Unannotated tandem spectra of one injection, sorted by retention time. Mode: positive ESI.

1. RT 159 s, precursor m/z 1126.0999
205.095 100, 188.070 62, 922.000 29, 206.102 16, 189.075 11, 923.016 8, 144.076 6, 442.806 4, 146.056 4, 977.950 4,
403.952 3, 444.430 3, 564.956 3, 204.796 3

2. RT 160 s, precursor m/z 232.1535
232.156 100, 85.026 48, 98.973 14, 132.955 14, 206.964 13, 148.968 13, 173.004 11, 199.041 9, 220.867 9, 174.083 8,
176.021 8, 225.027 8, 215.048 8, 175.143 7

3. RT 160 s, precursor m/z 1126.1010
205.095 100, 188.070 78, 922.011 30, 206.098 18, 923.012 8, 146.061 7, 189.074 6, 943.964 5, 207.100 4, 944.021 4,
677.994 3, 203.052 3, 159.091 3, 118.062 3

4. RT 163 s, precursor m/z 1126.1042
205.095 100, 188.068 35, 922.013 27, 206.097 10, 146.059 5, 923.005 5, 943.982 4, 188.010 3, 203.051 3, 948.888 3,
147.066 3, 132.078 2, 677.977 2, 789.983 2

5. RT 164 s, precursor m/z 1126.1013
205.095 100, 188.069 48, 922.012 31, 206.100 17, 923.013 7, 146.057 7, 189.070 6, 207.104 5, 88.987 3, 227.082 3,
202.057 3, 789.996 3, 843.461 3, 188.038 3

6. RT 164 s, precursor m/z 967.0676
922.004 100, 923.020 18, 789.980 11, 921.918 10, 425.118 8, 565.951 7, 742.900 7, 686.007 7, 516.410 7, 619.412 7,
677.982 7, 531.003 6, 465.492 6, 566.974 6

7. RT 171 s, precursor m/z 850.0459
807.999 100, 850.041 36, 808.999 18, 655.971 10, 227.927 6, 523.960 6, 675.986 6, 801.183 5, 810.013 5, 664.996 5,
442.985 4, 350.987 4, 616.066 4, 634.100 4

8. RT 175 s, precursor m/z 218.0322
98.974 100, 177.006 82, 158.995 70, 195.018 50, 116.983 38, 134.993 22, 173.983 19, 112.980 13, 194.980 11, 130.973 10,
218.032 10, 153.004 10, 178.066 10, 100.991 10

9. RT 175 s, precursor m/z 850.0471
808.000 100, 850.041 48, 809.002 32, 655.973 9, 675.980 8, 807.919 8, 431.956 8, 335.956 6, 543.953 6, 676.984 6,
411.937 5, 465.498 5, 322.929 5, 822.069 5

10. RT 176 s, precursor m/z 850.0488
807.999 100, 850.045 34, 809.015 10, 675.978 7, 612.638 6, 175.987 5, 808.244 5, 779.537 5, 655.972 5, 738.715 5,
807.504 5, 319.936 5, 299.927 4, 315.061 4

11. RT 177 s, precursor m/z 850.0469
807.999 100, 850.041 37, 809.006 21, 675.981 8, 451.953 7, 807.896 6, 808.879 5, 561.971 5, 685.079 5, 543.954 5,
252.067 4, 761.418 4, 675.041 4, 668.923 4

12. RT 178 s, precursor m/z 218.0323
177.008 100, 98.974 52, 195.015 47, 158.998 26, 205.039 12, 150.006 10, 120.078 9, 132.957 9, 181.034 9, 85.027 9,
178.010 9, 134.996 8, 156.979 8, 177.089 8

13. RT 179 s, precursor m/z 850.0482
808.000 100, 850.051 40, 809.004 18, 675.974 6, 543.960 6, 807.917 5, 655.997 5, 417.237 5, 563.957 4, 299.925 4,
651.950 4, 375.160 4, 451.796 4, 787.029 4

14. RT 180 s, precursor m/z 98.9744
98.975 100, 87.001 17, 77.993 5

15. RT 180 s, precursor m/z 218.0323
98.975 100, 158.998 89, 177.005 65, 195.018 51, 156.972 34, 116.983 30, 182.970 26, 157.978 24, 193.997 24, 176.019 22,
192.034 20, 168.981 19, 155.972 18, 211.993 16

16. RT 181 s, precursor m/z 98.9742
98.974 100, 87.003 13, 96.007 6, 78.000 4

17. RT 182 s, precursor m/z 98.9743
98.974 100, 87.004 7, 77.996 6, 97.029 5, 96.007 2

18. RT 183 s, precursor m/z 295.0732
152.057 100, 112.049 68, 153.057 17, 181.046 9, 263.141 8, 285.106 7, 135.029 6, 227.110 6, 195.002 6, 97.027 6,
128.050 6, 114.050 5, 99.031 5, 176.996 5

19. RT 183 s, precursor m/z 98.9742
98.975 100, 88.951 5, 77.998 5, 96.003 5, 86.991 5, 87.001 5

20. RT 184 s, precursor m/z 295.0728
152.056 100, 112.049 58, 97.027 20, 113.052 8, 135.027 7, 98.030 4, 153.052 3, 226.076 3, 181.052 3, 295.077 2

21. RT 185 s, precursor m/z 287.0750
136.060 100, 112.049 88, 137.065 15, 232.086 10, 240.059 6, 114.052 6, 187.996 6, 87.098 5, 236.114 5, 287.072 5,
273.757 5, 168.984 5, 190.983 5, 86.096 5

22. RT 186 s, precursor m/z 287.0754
136.061 100, 112.049 91, 97.028 14, 287.076 9, 113.051 5, 119.034 4, 183.025 3, 98.025 2, 168.052 2, 147.040 2,
121.979 2, 239.071 2

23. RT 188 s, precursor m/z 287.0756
112.050 100, 136.060 90, 97.027 13, 137.062 8, 113.055 6, 287.078 5

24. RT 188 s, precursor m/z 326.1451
194.102 100, 306.062 29, 315.055 23, 150.050 8, 195.106 8, 194.065 8, 232.025 8, 308.062 8, 324.070 8, 186.016 6,
132.006 6, 234.039 5, 316.053 5, 151.062 4

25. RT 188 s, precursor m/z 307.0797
136.061 100, 152.055 93, 136.929 10, 249.039 10, 175.068 9, 97.026 8, 268.099 8, 232.023 8, 184.006 7, 260.026 7,
182.040 6, 250.959 6, 251.027 6, 303.120 5

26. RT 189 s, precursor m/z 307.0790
152.055 100, 136.060 64, 97.028 14, 137.060 8, 307.076 6, 153.058 6, 268.111 4, 232.078 3, 135.029 3, 141.100 3,
305.036 3, 137.028 3, 278.023 2, 300.190 2

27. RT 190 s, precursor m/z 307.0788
152.056 100, 136.060 62, 97.027 12, 153.055 8, 135.029 5, 137.062 5, 268.101 4

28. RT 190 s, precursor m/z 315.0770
152.055 100, 153.056 25, 97.027 22, 136.060 19, 135.026 10, 282.118 9, 298.090 7, 127.077 7, 313.209 6, 248.118 6,
290.945 6, 137.063 6, 181.044 6, 250.091 6

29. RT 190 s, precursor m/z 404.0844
136.060 100, 274.051 35, 380.129 33, 348.070 30, 86.094 28, 381.154 27, 278.057 22, 98.059 21, 152.054 20, 271.133 20,
148.037 19, 252.074 18, 344.068 17, 178.067 16

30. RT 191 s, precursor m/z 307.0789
152.054 100, 136.061 62, 97.027 15, 112.048 13, 153.054 8, 135.028 8, 137.063 5, 268.103 3, 296.682 3, 250.087 2,
174.153 2, 305.171 2, 269.105 2, 140.018 2

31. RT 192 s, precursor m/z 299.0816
136.060 100, 299.085 34, 137.063 12, 119.031 9, 97.027 8, 187.108 6, 211.140 2

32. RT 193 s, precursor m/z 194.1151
194.117 100, 171.985 24, 153.980 17, 135.046 14, 89.061 14, 116.068 10, 98.966 10, 128.002 9, 109.971 9, 150.969 8,
149.019 8, 181.034 8, 189.039 8, 150.044 8

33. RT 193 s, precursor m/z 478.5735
152.057 100, 136.061 52, 476.226 22, 135.028 16, 348.072 15, 403.044 13, 471.561 12, 127.084 11, 207.116 11, 361.988 11,
313.121 10, 234.907 10, 349.144 9, 258.106 9

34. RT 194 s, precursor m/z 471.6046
136.061 100, 152.057 74, 137.062 12, 348.072 12, 330.067 9, 396.081 9, 153.056 8, 466.213 8, 113.029 8, 135.019 7,
178.078 7, 222.042 6, 84.081 6, 112.050 5

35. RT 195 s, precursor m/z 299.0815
136.060 100, 299.081 38, 297.144 15, 97.028 11, 137.065 8, 129.099 7, 192.102 6, 119.032 5, 102.054 4, 157.127 4,
185.104 4, 250.099 4, 253.190 4, 98.027 4

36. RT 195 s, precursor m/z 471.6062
136.061 100, 152.055 38, 330.054 10, 137.065 6, 396.077 6, 441.077 6, 113.032 6, 97.028 5, 335.048 5, 393.682 5,
359.082 5, 429.109 5, 269.976 5, 344.373 4

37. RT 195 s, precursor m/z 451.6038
136.061 100, 112.048 48, 330.060 10, 113.032 10, 312.046 8, 445.097 8, 448.922 8, 348.068 7, 252.082 7, 436.205 7,
177.030 7, 114.051 6, 121.136 6, 238.157 6

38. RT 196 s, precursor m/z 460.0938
152.057 100, 136.062 93, 180.089 25, 313.144 13, 330.131 12, 267.122 9, 287.152 9, 330.063 8, 457.684 8, 164.057 8,
173.095 8, 452.882 7, 256.162 7, 282.059 7

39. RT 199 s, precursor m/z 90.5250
87.003 100, 77.999 18, 88.016 13, 79.017 11, 82.997 9, 79.994 4

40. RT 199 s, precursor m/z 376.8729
376.873 100, 201.087 44, 102.055 27, 244.983 24, 355.805 23, 227.203 21, 245.072 20, 84.080 20, 317.179 19, 197.119 19,
219.099 18, 129.108 17, 173.090 17, 192.114 17

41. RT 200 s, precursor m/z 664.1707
664.172 100, 566.196 60, 437.149 42, 534.735 20, 293.091 19, 567.195 18, 661.297 18, 505.141 15, 317.069 15, 486.682 14,
144.063 14, 421.432 14, 290.078 13, 173.035 13

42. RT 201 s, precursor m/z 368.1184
252.070 100, 368.123 54, 188.057 46, 366.214 40, 253.081 32, 206.063 31, 366.133 26, 136.080 24, 136.060 23, 351.416 22,
152.096 19, 234.063 19, 185.114 18, 362.671 18

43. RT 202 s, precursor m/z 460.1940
313.139 100, 460.197 51, 180.088 22, 458.267 14, 314.143 14, 315.144 14, 457.235 13, 457.275 8, 240.020 8, 421.859 7,
378.702 7, 458.170 7, 194.101 6, 384.208 6

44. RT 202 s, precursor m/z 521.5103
507.499 100, 498.500 89, 519.241 50, 136.058 41, 200.103 28, 442.495 23, 138.058 21, 519.557 20, 444.051 19, 517.745 19,
346.144 18, 217.082 18, 482.955 17, 130.085 16

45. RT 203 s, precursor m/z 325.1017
150.055 100, 325.099 46, 179.078 11, 306.060 11, 140.068 8, 175.126 8, 318.199 8, 152.078 7, 251.063 7, 299.198 7,
98.977 7, 131.131 7, 289.069 7, 260.136 6

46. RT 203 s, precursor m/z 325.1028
150.053 100, 325.101 51, 151.056 13, 318.340 10, 116.071 6, 136.060 6, 156.075 5, 213.121 5, 166.085 5, 172.113 4,
151.081 4, 322.916 4, 152.070 4, 136.932 4

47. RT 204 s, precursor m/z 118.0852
118.085 100, 98.980 12

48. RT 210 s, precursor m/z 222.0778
147.044 100, 158.015 31, 119.049 17, 177.972 17, 131.005 16, 204.072 16, 211.061 16, 181.010 15, 86.097 15, 139.113 15,
156.087 14, 84.081 14, 176.040 14, 100.037 13

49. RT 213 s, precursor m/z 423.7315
423.733 100, 245.076 37, 129.101 35, 422.151 28, 102.053 26, 380.882 26, 214.121 24, 230.106 24, 352.193 22, 129.065 21,
84.078 20, 319.971 20, 421.741 19, 130.049 18

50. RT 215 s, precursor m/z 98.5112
87.003 100, 77.997 40, 96.004 22

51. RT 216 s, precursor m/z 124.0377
124.038 100, 113.963 11, 107.010 3, 96.040 3, 78.034 3, 101.013 3, 99.949 3, 109.942 3

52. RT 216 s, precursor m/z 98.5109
87.002 100, 96.008 44, 85.999 24, 86.917 19, 87.088 18

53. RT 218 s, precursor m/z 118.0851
118.085 100, 96.507 13, 98.974 7

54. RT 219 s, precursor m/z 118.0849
118.085 100, 98.974 21, 87.004 13, 85.936 6, 90.943 3

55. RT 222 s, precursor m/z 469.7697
469.769 100, 86.095 57, 101.072 47, 467.254 45, 461.260 43, 340.068 38, 187.142 35, 467.210 28, 147.058 27, 129.099 26,
120.080 25, 138.091 25, 173.091 25, 84.080 24

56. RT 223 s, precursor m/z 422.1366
301.116 100, 255.111 43, 241.096 13, 136.058 12, 302.121 12, 420.223 11, 256.114 10, 185.087 10, 283.109 10, 422.141 10,
84.080 9, 86.095 8, 384.216 8, 136.074 8

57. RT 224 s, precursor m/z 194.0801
76.040 100, 194.077 60, 135.045 32, 153.976 15, 171.963 11, 91.051 10, 89.055 9, 152.956 9, 175.119 9, 178.112 9,
185.027 9, 147.043 8, 190.977 8, 171.985 8

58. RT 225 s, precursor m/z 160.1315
160.131 100, 86.094 74, 116.985 22, 98.974 21, 147.042 5, 97.966 4, 134.994 4, 142.066 4, 148.974 4, 118.979 3,
141.955 3, 143.104 3, 116.049 3, 142.088 3

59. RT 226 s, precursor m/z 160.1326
160.131 100, 86.094 64, 98.975 40, 140.964 9, 116.989 7, 134.983 7, 153.005 6, 131.082 6, 129.068 5, 114.089 5,
87.097 5, 141.087 4

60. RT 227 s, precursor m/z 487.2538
487.253 100, 84.081 15, 303.103 14, 143.120 13, 275.206 13, 104.055 12, 174.060 11, 201.088 10, 199.107 9, 484.239 7,
185.169 7, 480.153 7, 146.060 7, 155.080 7

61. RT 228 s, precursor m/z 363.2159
363.216 100, 129.101 53, 86.095 28, 361.181 21, 86.058 18, 102.055 18, 341.152 18, 201.119 17, 130.088 15, 114.050 13,
84.079 13, 85.030 12, 292.180 12, 183.109 12

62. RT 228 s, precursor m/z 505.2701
505.275 100, 148.059 94, 503.740 74, 147.077 72, 479.581 69, 499.599 66, 84.080 65, 455.248 61, 86.097 59, 183.150 52,
503.260 52, 129.099 50, 426.262 49, 185.090 48

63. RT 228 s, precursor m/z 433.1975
143.081 100, 191.081 98, 219.079 87, 324.159 86, 324.662 64, 185.100 45, 254.156 29, 433.200 28, 237.133 26, 213.086 23,
86.096 16, 144.085 16, 104.051 16, 87.056 15

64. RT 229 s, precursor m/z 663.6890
663.690 100, 187.141 47, 129.099 34, 660.332 26, 661.598 21, 661.685 19, 661.339 19, 188.148 18, 636.922 16, 592.649 16,
661.845 15, 327.196 15, 170.090 14, 171.110 12

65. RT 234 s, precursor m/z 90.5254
87.004 100, 88.024 25, 79.012 12, 77.993 11, 78.963 9, 82.993 4

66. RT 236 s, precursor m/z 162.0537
162.054 100, 121.967 13, 139.979 12, 116.047 12, 144.042 10, 151.066 8, 138.041 6, 98.953 5, 159.963 5, 120.975 4

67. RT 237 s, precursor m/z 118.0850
118.084 100, 98.974 30, 94.995 10

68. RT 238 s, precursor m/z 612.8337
612.840 100, 169.135 33, 604.329 30, 129.100 29, 566.787 29, 525.033 22, 569.316 21, 201.126 20, 567.156 20, 610.346 20,
187.107 20, 209.096 19, 84.081 18, 609.319 18

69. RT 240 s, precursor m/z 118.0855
118.088 100, 75.026 11

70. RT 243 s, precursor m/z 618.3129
618.315 100, 129.101 15, 616.319 14, 155.080 11, 418.211 11, 615.297 11, 570.812 11, 615.332 10, 616.805 9, 227.100 9,
571.316 8, 615.219 8, 615.846 8, 226.153 8

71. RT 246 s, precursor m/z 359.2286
86.095 100, 227.172 77, 359.223 56, 133.057 45, 229.119 31, 264.169 28, 87.098 26, 228.173 20, 104.052 19, 198.088 17,
227.082 17, 354.182 17, 354.881 17, 159.097 17

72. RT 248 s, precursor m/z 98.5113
87.005 100, 77.997 39, 96.007 38, 95.033 23, 96.024 22, 95.014 19, 86.008 15, 95.991 11

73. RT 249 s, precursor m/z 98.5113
87.002 100, 96.004 42, 79.018 20, 96.999 14

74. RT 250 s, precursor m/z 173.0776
173.078 100, 132.003 13, 149.941 12, 132.958 10, 149.003 10, 111.058 8, 150.011 8, 111.077 8, 116.989 7, 87.099 7,
130.999 7, 170.048 7, 140.049 6, 113.099 6

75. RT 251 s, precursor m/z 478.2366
478.237 100, 129.100 92, 102.053 33, 104.052 22, 84.081 21, 213.087 18, 130.050 18, 86.095 15, 215.137 14, 226.115 13,
201.080 12, 244.128 11, 147.111 10, 394.166 9

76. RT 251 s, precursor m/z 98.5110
87.003 100, 96.004 32, 79.017 19, 87.075 19

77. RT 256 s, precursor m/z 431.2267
129.101 100, 130.048 44, 102.053 40, 86.097 19, 226.115 19, 213.089 18, 199.107 17, 84.080 16, 427.422 15, 216.132 12,
419.018 11, 147.110 11, 130.103 10, 324.168 10

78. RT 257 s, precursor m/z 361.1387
361.136 100, 283.108 21, 301.115 19, 229.119 19, 240.080 18, 273.131 16, 359.202 15, 255.112 14, 313.849 14, 302.120 14,
201.123 14, 315.130 12, 350.942 12, 167.120 11

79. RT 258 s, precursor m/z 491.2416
491.244 100, 460.119 25, 488.286 25, 164.037 20, 86.096 17, 256.094 17, 130.049 17, 205.142 17, 156.073 16, 225.110 16,
120.079 15, 136.065 14, 226.116 14, 410.264 14

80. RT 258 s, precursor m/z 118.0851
118.086 100, 115.052 11, 90.902 6, 98.971 4

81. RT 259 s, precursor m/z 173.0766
173.077 100, 144.042 20, 149.938 16, 150.967 15, 171.034 12, 149.958 11, 159.011 9, 104.992 8, 131.929 8, 155.969 8,
148.999 6, 132.955 6, 90.945 4, 139.017 4

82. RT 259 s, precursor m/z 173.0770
173.077 100, 150.012 14, 78.033 12, 86.035 10, 160.060 10, 131.928 10, 121.006 9, 109.098 8, 128.987 8, 152.040 8,
132.002 6, 150.927 5, 150.973 5

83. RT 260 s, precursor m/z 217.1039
217.102 100, 193.013 12, 155.974 11, 215.085 10, 173.986 8, 133.925 8, 199.129 7, 134.995 7, 191.992 6, 192.986 6,
174.988 5, 201.109 5, 133.968 5, 143.956 5

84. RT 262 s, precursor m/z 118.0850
118.084 100, 115.056 11, 85.938 5

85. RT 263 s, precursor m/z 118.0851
118.086 100, 98.978 7, 100.067 6

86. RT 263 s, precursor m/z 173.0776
173.078 100, 121.008 16, 150.966 14, 97.102 14, 149.938 13, 142.953 11, 114.952 10, 89.968 10, 148.039 9, 125.961 9,
131.958 9, 150.010 8, 132.006 7, 139.014 6

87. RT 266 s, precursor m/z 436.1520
436.154 100, 225.076 38, 227.116 34, 243.111 33, 297.121 30, 255.115 30, 285.121 29, 298.108 22, 226.083 21, 288.118 19,
301.115 19, 120.079 18, 331.129 17, 376.880 17

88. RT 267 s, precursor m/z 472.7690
472.771 100, 428.263 41, 86.094 37, 370.212 22, 136.080 19, 470.249 18, 187.112 15, 199.184 14, 120.081 13, 279.089 13,
101.068 13, 242.147 13, 418.237 12, 210.099 12

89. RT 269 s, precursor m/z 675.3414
675.345 100, 129.101 34, 120.078 32, 313.145 15, 619.308 12, 344.127 12, 213.089 12, 244.132 9, 672.256 9, 226.114 9,
669.350 8, 84.085 8, 489.808 8, 622.837 8

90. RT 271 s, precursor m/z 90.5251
87.004 100, 79.020 35, 88.021 11, 79.005 9, 77.994 9

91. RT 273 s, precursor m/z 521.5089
498.487 100, 102.049 27, 519.744 26, 283.107 26, 120.081 24, 129.101 22, 507.498 22, 509.994 19, 518.763 19, 508.815 17,
519.540 17, 301.118 17, 197.130 16, 519.272 16

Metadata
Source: Mus musculus
Instrument: Bruker impact HD (Q-TOF)
Study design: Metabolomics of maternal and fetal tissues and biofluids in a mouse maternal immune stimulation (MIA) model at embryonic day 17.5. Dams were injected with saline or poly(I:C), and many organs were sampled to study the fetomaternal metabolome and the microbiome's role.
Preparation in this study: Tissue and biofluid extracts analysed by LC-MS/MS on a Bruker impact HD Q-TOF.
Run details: time: embryonic day 17.5
Project: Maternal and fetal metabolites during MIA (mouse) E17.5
